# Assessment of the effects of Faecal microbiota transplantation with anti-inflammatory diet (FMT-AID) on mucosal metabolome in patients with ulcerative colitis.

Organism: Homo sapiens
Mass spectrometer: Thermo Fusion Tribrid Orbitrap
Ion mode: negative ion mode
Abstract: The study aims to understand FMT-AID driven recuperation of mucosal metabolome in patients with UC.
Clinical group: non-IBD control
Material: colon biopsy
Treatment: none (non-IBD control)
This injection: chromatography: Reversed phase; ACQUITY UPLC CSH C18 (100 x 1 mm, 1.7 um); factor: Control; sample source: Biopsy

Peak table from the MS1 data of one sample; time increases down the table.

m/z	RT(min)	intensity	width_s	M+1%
112.040	6.73	8.7e3	76	-
213.077	6.73	5.5e3	20	-
304.914	6.76	5.7e4	227	-
149.024	6.76	4.5e4	12	-
119.947	6.76	2.5e4	133	-
153.019	6.76	1.1e4	320	-
456.247	6.76	1.0e4	7	-
142.925	6.76	8.0e3	71	-
292.987	6.76	6.4e3	9	-
146.983	6.76	5.1e3	18	-
118.041	6.79	4.8e4	28	-
233.103	6.79	3.8e4	9	-
450.080	6.79	1.3e4	144	-
193.952	6.79	1.2e4	215	-
121.944	6.79	9.2e3	110	-
342.167	6.79	8.8e3	11	-
100.926	6.79	8.4e3	75	-
180.067	6.79	6.5e3	25	-
208.054	6.79	6.3e3	20	-
190.946	6.79	6.2e3	20	-
129.976	6.82	9.7e4	226	-
178.949	6.82	2.8e4	254	-
259.119	6.82	1.3e4	23	-
683.447	6.82	7.6e3	9	-
327.118	6.85	2.3e4	7	-
196.985	6.85	1.9e4	35	-
325.862	6.85	1.6e4	215	-
199.007	6.85	1.3e4	197	-
743.406	6.85	1.1e4	7	-
326.209	6.85	1.0e4	7	-
221.010	6.85	7.0e3	20	-
458.078	6.85	6.8e3	18	-
254.982	6.85	6.3e3	20	-
117.925	6.85	6.2e3	14	-
159.894	6.85	5.6e3	21	-
136.892	6.88	9.2e3	165	-
568.773	6.88	7.6e3	7	-
167.071	6.88	7.0e3	28	-
180.913	6.88	5.4e3	21	-
333.113	6.91	2.5e4	7	-
194.906	6.91	2.1e4	160	-
194.046	6.91	1.7e4	57	-
385.246	6.91	1.6e4	9	-
174.960	6.91	9.3e3	41	-
229.120	6.91	8.3e3	11	-
172.061	6.91	7.3e3	23	-
288.937	6.91	6.3e3	16	-
178.051	6.91	4.8e3	14	-
510.153	6.94	3.2e4	12	-
264.040	6.94	1.8e4	7	-
112.987	6.94	1.0e4	21	-
203.092	6.94	8.7e3	9	-
153.056	6.94	6.7e3	12	-
176.035	6.94	5.8e3	20	-
127.004	6.94	5.1e3	12	-
154.014	6.97	2.2e4	27	-
238.913	6.97	1.6e4	94	-
273.092	6.97	1.6e4	7	-
344.183	6.97	1.6e4	12	-
132.012	6.97	8.1e3	144	-
100.004	6.97	6.5e3	44	-
320.063	6.97	6.0e3	25	-
302.899	6.97	6.0e3	14	-
91.001	7.00	3.2e4	14	-
316.188	7.00	1.3e4	9	-
173.540	7.00	1.1e4	14	-
319.140	7.00	8.0e3	21	-
231.871	7.00	5.2e3	16	-
394.162	7.03	4.1e4	9	-
338.136	7.03	2.1e4	32	-
349.120	7.03	1.7e4	14	-
383.192	7.03	1.7e4	7	-
314.172	7.03	1.6e4	16	-
226.065	7.03	6.2e3	20	-
319.166	7.06	5.6e4	7	-
90.994	7.06	4.3e4	35	-
363.120	7.06	2.5e4	7	-
89.026	7.06	1.9e4	67	-
89.015	7.06	1.4e4	75	-
557.192	7.06	1.3e4	9	-
291.145	7.06	1.2e4	23	-
116.931	7.06	1.1e4	60	-
202.072	7.06	9.5e3	14	-
112.972	7.06	9.1e3	44	-
116.914	7.06	7.6e3	64	-
241.119	7.09	9.2e4	9	-
91.013	7.09	1.9e4	9	-
203.087	7.09	6.6e3	21	-
292.987	7.09	6.2e3	11	-
244.948	7.09	5.7e3	12	-
615.348	7.11	5.1e4	9	26
544.278	7.11	2.4e4	12	-
358.199	7.11	1.6e4	7	-
233.007	7.11	1.4e4	18	-
330.899	7.11	8.9e3	131	-
411.224	7.14	2.3e4	7	-
289.130	7.14	1.5e4	44	-
411.120	7.14	8.0e3	9	-
151.023	7.14	7.3e3	11	-
586.252	7.17	2.7e4	7	-
421.137	7.17	2.6e4	7	-
193.014	7.17	1.3e4	66	-
375.131	7.17	1.1e4	7	-
159.086	7.17	7.2e3	20	-
420.251	7.17	6.0e3	21	-
365.114	7.17	5.8e3	16	-
270.971	7.17	5.7e3	12	-
366.131	7.20	4.4e4	16	-
213.113	7.20	2.8e4	7	-
438.217	7.20	2.8e4	9	-
350.147	7.20	1.2e4	7	-
257.103	7.20	9.9e3	25	-
224.999	7.20	8.8e3	133	-
336.120	7.20	8.4e3	16	-
173.118	7.20	8.0e3	76	-
130.983	7.20	7.2e3	37	-
290.115	7.20	7.2e3	12	-
243.135	7.23	3.7e4	9	-
373.209	7.23	2.7e4	7	-
346.102	7.23	2.5e4	7	-
323.100	7.23	1.4e4	7	-
354.957	7.23	7.8e3	51	-
216.049	7.23	7.4e3	9	-
161.082	7.23	6.6e3	12	-
191.020	7.23	6.2e3	12	-
170.986	7.23	6.2e3	23	-
84.990	7.23	6.0e3	28	-
306.110	7.26	5.5e4	7	-
144.045	7.26	5.1e4	21	-
300.112	7.26	3.1e4	9	-
211.098	7.26	2.4e4	14	-
293.114	7.26	2.0e4	9	-
219.952	7.26	1.7e4	172	-
327.131	7.26	1.3e4	7	-
154.996	7.26	8.9e3	140	-
150.982	7.26	7.6e3	41	-
168.991	7.26	6.1e3	16	-
495.210	7.29	3.9e4	9	-
146.923	7.29	3.4e4	14	-
199.059	7.29	1.7e4	14	-
735.380	7.29	1.6e4	7	-
528.229	7.29	1.4e4	7	-
137.036	7.29	7.5e3	11	-
351.905	7.29	7.4e3	27	-
746.338	7.32	3.1e4	11	35
536.321	7.32	2.2e4	11	-
653.316	7.32	2.0e4	7	-
348.157	7.32	2.0e4	9	-
91.001	7.32	1.5e4	9	-
344.087	7.32	1.2e4	9	-
272.967	7.32	1.2e4	83	-
395.193	7.32	1.0e4	18	-
289.934	7.32	9.2e3	156	-
167.035	7.32	8.2e3	53	-
208.054	7.32	5.5e3	14	-
91.013	7.35	4.1e4	16	-
256.955	7.35	2.7e4	229	-
508.877	7.35	2.0e4	149	-
246.968	7.35	1.4e4	99	-
525.304	7.35	1.1e4	7	-
222.950	7.35	1.0e4	91	-
195.989	7.35	7.2e3	27	-
116.942	7.35	7.0e3	21	-
194.990	7.35	6.5e3	25	-
327.921	7.35	6.3e3	16	-
336.891	7.35	6.1e3	11	-
448.146	7.38	1.1e4	34	-
218.963	7.38	8.1e3	138	-
100.926	7.38	6.7e3	32	-
174.982	7.38	5.9e3	14	-
394.891	7.38	5.4e3	11	-
208.062	7.41	6.7e4	9	-
436.173	7.41	4.5e4	9	-
256.029	7.41	3.5e4	96	-
321.095	7.41	2.6e4	9	-
506.190	7.41	2.0e4	11	-
196.985	7.41	1.6e4	14	-
203.092	7.41	1.6e4	9	-
306.938	7.41	1.3e4	101	-
130.929	7.41	1.3e4	60	-
202.961	7.41	8.5e3	105	-
176.035	7.41	6.7e3	28	-
237.062	7.41	6.5e3	28	-
146.923	7.44	3.8e4	20	-
846.389	7.44	3.6e4	5	-
181.992	7.44	1.9e4	89	-
406.136	7.44	1.5e4	172	-
112.988	7.44	1.1e4	52	-
115.021	7.44	8.3e3	14	-
438.979	7.44	7.8e3	41	-
174.056	7.44	7.5e3	11	-
421.884	7.44	6.8e3	41	-
327.859	7.44	6.1e3	12	-
146.025	7.44	6.0e3	25	-
153.056	7.44	5.1e3	12	-
381.213	7.47	7.4e4	9	-
192.067	7.47	5.6e4	11	-
172.098	7.47	2.4e4	39	-
425.203	7.47	2.2e4	11	-
172.958	7.47	9.9e3	114	-
246.937	7.47	8.2e3	83	-
146.983	7.47	7.6e3	25	-
261.098	7.50	8.5e4	9	-
90.994	7.50	4.3e4	20	-
91.013	7.50	4.0e4	18	-
308.125	7.50	3.6e4	14	-
174.002	7.50	3.2e4	126	-
349.187	7.50	2.4e4	7	-
298.097	7.50	1.8e4	11	-
365.182	7.50	1.6e4	11	-
113.061	7.50	9.4e3	140	-
73.029	7.50	7.9e3	105	-
275.104	7.53	3.1e4	11	-
177.957	7.53	1.8e4	240	-
100.935	7.53	8.9e3	32	-
160.070	7.53	7.6e3	25	-
226.065	7.53	7.5e3	18	-
91.099	7.53	5.8e3	16	-
319.096	7.56	5.8e4	16	-
300.193	7.56	2.2e4	14	-
346.115	7.56	1.4e4	14	-
330.204	7.56	1.4e4	12	-
92.008	7.56	1.3e4	455	-
130.929	7.56	1.1e4	37	-
340.224	7.56	1.0e4	7	-
137.036	7.56	7.0e3	28	-
184.950	7.56	6.9e3	21	-
325.116	7.56	6.6e3	9	-
172.061	7.56	6.3e3	39	-
224.057	7.59	3.7e4	9	-
233.043	7.59	3.1e4	7	-
209.046	7.59	2.5e4	11	-
147.045	7.59	1.3e4	11	-
222.950	7.59	1.0e4	32	-
271.929	7.59	9.5e3	176	-
180.067	7.59	8.2e3	55	-
145.942	7.59	7.7e3	46	-
221.082	7.59	7.4e3	75	-
275.114	7.62	3.7e4	11	-
372.902	7.62	3.5e4	174	-
245.103	7.62	1.1e4	41	-
314.209	7.62	7.2e3	7	-
204.067	7.65	7.5e4	7	-
261.135	7.65	7.4e4	14	16
230.956	7.65	6.6e4	229	-
345.156	7.65	1.2e4	21	-
368.890	7.65	1.1e4	154	-
576.864	7.65	1.1e4	160	-
390.874	7.65	9.9e3	124	-
582.881	7.65	9.6e3	119	-
115.922	7.65	6.0e3	18	-
283.119	7.68	9.0e4	16	15
112.987	7.68	1.4e4	48	-
515.271	7.68	8.2e3	7	-
115.003	7.68	5.2e3	18	-
781.348	7.71	4.2e4	5	72
157.051	7.71	3.6e4	242	-
322.115	7.71	3.3e4	192	-
182.989	7.71	2.3e4	53	-
280.938	7.71	2.3e4	89	-
358.199	7.71	1.1e4	11	-
228.994	7.71	1.1e4	62	-
357.215	7.71	9.6e3	18	-
139.040	7.71	9.5e3	229	-
174.960	7.71	8.3e3	23	-
248.078	7.71	7.0e3	12	-
247.082	7.74	5.3e4	9	-
90.994	7.74	4.1e4	30	-
348.193	7.74	2.1e4	7	-
247.022	7.74	1.5e4	7	-
319.140	7.74	1.4e4	9	-
196.985	7.74	1.3e4	23	-
299.919	7.74	9.6e3	224	-
311.935	7.74	7.6e3	138	-
324.882	7.74	6.7e3	18	-
170.986	7.74	6.4e3	14	-
455.214	7.74	6.3e3	11	-
146.923	7.77	4.5e4	16	-
284.079	7.77	2.4e4	11	-
135.045	7.77	1.4e4	165	-
410.157	7.77	1.4e4	11	-
391.198	7.77	1.2e4	14	-
338.172	7.77	1.1e4	9	-
674.353	7.77	9.7e3	7	-
372.214	7.77	6.8e3	11	-
114.056	7.77	6.2e3	20	-
217.108	7.80	3.3e4	9	-
195.064	7.80	2.7e4	9	-
528.711	7.80	1.5e4	14	-
189.077	7.80	1.5e4	14	-
345.119	7.80	1.3e4	7	-
332.067	7.80	1.2e4	7	-
338.084	7.80	1.1e4	7	-
330.921	7.80	7.8e3	59	-
568.773	7.80	7.4e3	21	-
205.087	7.80	5.9e3	16	-
724.326	7.82	1.1e5	7	-
138.020	7.82	1.1e5	9	-
270.096	7.82	6.9e4	7	-
91.013	7.82	4.0e4	21	-
243.124	7.82	2.6e4	9	-
306.077	7.82	1.8e4	21	-
196.025	7.82	1.4e4	11	-
164.035	7.82	1.4e4	71	-
376.152	7.82	1.1e4	34	-
68.996	7.82	8.3e3	46	-
332.100	7.82	8.3e3	9	-
458.862	7.82	7.2e3	57	-
174.930	7.82	6.2e3	25	-
268.868	7.82	5.9e3	14	-
150.983	7.82	5.8e3	11	-
334.187	7.85	2.7e4	7	-
157.087	7.85	1.9e4	39	-
369.083	7.85	1.3e4	20	-
112.972	7.85	9.5e3	52	-
237.062	7.85	8.9e3	16	-
126.905	7.85	8.7e3	53	-
116.914	7.85	7.5e3	57	-
339.878	7.85	6.6e3	12	-
303.145	7.85	5.3e3	18	-
364.125	7.88	3.3e4	192	18
393.110	7.88	2.4e4	20	-
309.096	7.88	2.2e4	7	-
340.188	7.88	1.1e4	11	-
181.014	7.88	8.1e3	69	-
301.129	7.88	7.4e3	18	-
244.119	7.88	7.2e3	7	-
184.950	7.88	6.8e3	16	-
288.937	7.88	6.4e3	16	-
352.152	7.91	6.4e4	7	-
271.155	7.91	2.4e4	7	-
342.123	7.91	2.3e4	7	-
374.176	7.91	2.0e4	9	-
453.234	7.91	1.3e4	9	-
419.193	7.91	1.0e4	34	-
148.939	7.91	9.7e3	162	-
192.993	7.91	9.1e3	94	-
100.926	7.91	8.7e3	30	-
115.021	7.91	5.9e3	12	-
275.104	7.94	4.2e4	11	-
440.889	7.94	2.6e4	160	-
205.072	7.94	1.9e4	78	-
273.135	7.94	9.1e3	11	-
159.030	7.94	8.0e3	154	-
465.198	7.97	5.1e4	11	-
304.080	7.97	3.9e4	11	-
271.119	7.97	3.1e4	11	-
308.125	7.97	1.3e4	7	-
254.939	7.97	1.3e4	105	-
462.192	7.97	1.2e4	9	-
421.208	7.97	9.2e3	14	-
389.182	7.97	8.7e3	20	-
321.071	7.97	7.9e3	7	-
165.040	7.97	6.4e3	16	-
127.076	8.00	3.4e4	14	-
239.054	8.00	2.0e4	14	-
229.108	8.00	1.4e4	20	-
175.098	8.00	1.3e4	27	-
125.035	8.00	9.5e3	252	-
238.072	8.00	8.6e3	16	-
268.955	8.00	6.7e3	18	-
320.953	8.00	6.2e3	14	-
319.176	8.03	1.1e5	9	-
333.156	8.03	3.4e4	9	-
168.030	8.03	3.0e4	20	-
258.021	8.03	1.3e4	92	-
349.907	8.03	1.2e4	89	-
396.891	8.03	1.2e4	153	-
248.073	8.03	8.1e3	18	-
270.971	8.03	7.6e3	44	-
520.910	8.03	7.6e3	34	-
122.975	8.03	7.5e3	27	-
102.949	8.03	7.5e3	11	-
223.098	8.03	5.6e3	14	-
91.099	8.03	5.4e3	16	-
227.093	8.06	5.7e4	12	-
243.033	8.06	2.8e4	105	-
269.103	8.06	2.3e4	14	-
179.071	8.06	2.0e4	16	-
91.014	8.06	9.6e3	21	-
225.017	8.06	9.4e3	208	-
200.986	8.06	9.3e3	50	-
257.103	8.06	7.3e3	11	-
175.078	8.06	7.0e3	27	-
224.999	8.06	6.5e3	18	-
378.919	8.09	7.1e4	167	-
217.108	8.09	3.1e4	9	-
385.162	8.09	2.8e4	9	-
275.150	8.09	1.5e4	11	-
116.931	8.09	1.3e4	39	-
237.077	8.09	1.1e4	16	-
275.114	8.09	1.0e4	9	-
180.067	8.09	6.9e3	21	-
354.957	8.09	6.4e3	11	-
303.233	8.09	6.4e3	14	-
384.936	8.12	2.5e4	162	-
259.119	8.12	1.1e4	23	-
392.183	8.12	9.9e3	14	-
218.972	8.12	8.2e3	32	-
209.927	8.12	6.5e3	14	-
